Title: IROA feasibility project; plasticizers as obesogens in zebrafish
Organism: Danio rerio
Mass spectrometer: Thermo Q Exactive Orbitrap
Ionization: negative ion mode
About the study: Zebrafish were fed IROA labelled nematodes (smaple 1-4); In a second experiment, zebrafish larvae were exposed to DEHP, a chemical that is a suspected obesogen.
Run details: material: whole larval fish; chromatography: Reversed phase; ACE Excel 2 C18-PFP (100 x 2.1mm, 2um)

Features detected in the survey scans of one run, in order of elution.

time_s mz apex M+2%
36 422.889 3.6e4 -
36 188.894 3.4e4 -
36 351.899 3.2e4 -
36 199.969 3.1e4 -
36 316.930 3.1e4 -
36 276.891 3.0e4 -
36 437.866 3.0e4 -
36 112.940 2.8e4 -
36 384.882 2.7e4 -
36 108.989 2.6e4 -
36 406.913 2.5e4 -
36 266.927 2.5e4 -
36 385.875 2.3e4 -
36 376.917 2.2e4 -
36 178.948 1.7e5 -
36 356.923 1.5e5 -
36 374.901 1.2e5 29
36 132.981 1.1e5 -
36 154.933 9.4e4 -
36 390.878 9.2e4 -
36 508.887 9.1e4 -
36 524.861 8.8e4 -
36 414.863 6.5e4 -
36 486.884 6.5e4 17
36 144.945 5.6e4 -
36 242.894 5.5e4 -
36 228.923 5.1e4 -
36 384.923 5.0e4 -
36 308.905 4.7e4 -
36 198.904 4.1e4 -
36 276.915 3.9e4 -
36 155.979 3.8e4 -
36 620.853 3.7e4 -
36 482.854 3.5e4 -
36 202.918 3.3e4 -
36 446.884 3.3e4 -
36 204.907 3.2e4 -
36 280.921 2.8e4 -
36 261.951 2.8e4 -
36 86.993 2.8e4 -
36 296.882 2.8e4 -
36 325.898 2.4e4 -
36 600.860 2.3e4 -
36 273.911 2.1e4 -
36 472.904 2.1e4 -
36 346.887 1.4e5 -
36 240.896 9.9e4 -
36 373.892 7.7e4 -
36 432.855 6.4e4 -
36 219.926 6.1e4 -
36 294.884 5.9e4 -
36 144.904 4.3e4 -
36 484.865 4.1e4 -
36 312.902 4.1e4 -
36 110.943 4.1e4 -
36 309.921 3.5e4 -
36 366.404 3.5e4 -
36 564.829 3.4e4 -
36 544.821 3.3e4 -
36 502.860 3.3e4 -
36 292.895 3.2e4 -
36 320.885 3.2e4 -
36 349.883 3.1e4 -
36 528.845 2.9e4 -
36 160.917 2.9e4 -
36 322.941 2.9e4 -
36 317.910 2.8e4 -
36 359.925 2.6e4 -
36 292.929 4.5e4 -
36 352.893 4.0e4 -
36 285.913 3.5e4 -
36 338.930 3.4e4 -
36 244.892 3.3e4 -
36 328.879 3.2e4 -
36 336.883 3.1e4 -
36 332.909 3.0e4 -
36 305.941 2.9e4 -
36 326.865 2.7e4 -
36 202.907 2.6e4 -
36 256.936 2.2e4 -
36 180.862 1.3e5 -
36 166.924 9.8e4 -
36 168.912 2.7e4 -
37 182.860 9.0e4 -
37 138.870 8.5e4 -
37 208.917 6.0e4 -
37 263.940 5.0e4 -
37 136.932 4.5e4 -
37 336.953 3.3e4 -
37 192.939 3.0e4 -
37 176.825 2.9e4 -
37 217.809 1.4e5 -
37 178.864 1.1e5 -
37 219.808 1.1e5 -
37 215.811 1.1e5 -
37 214.810 1.0e5 -
37 88.966 8.4e4 -
37 136.863 7.1e4 -
37 230.955 7.1e4 -
37 232.902 3.3e4 -
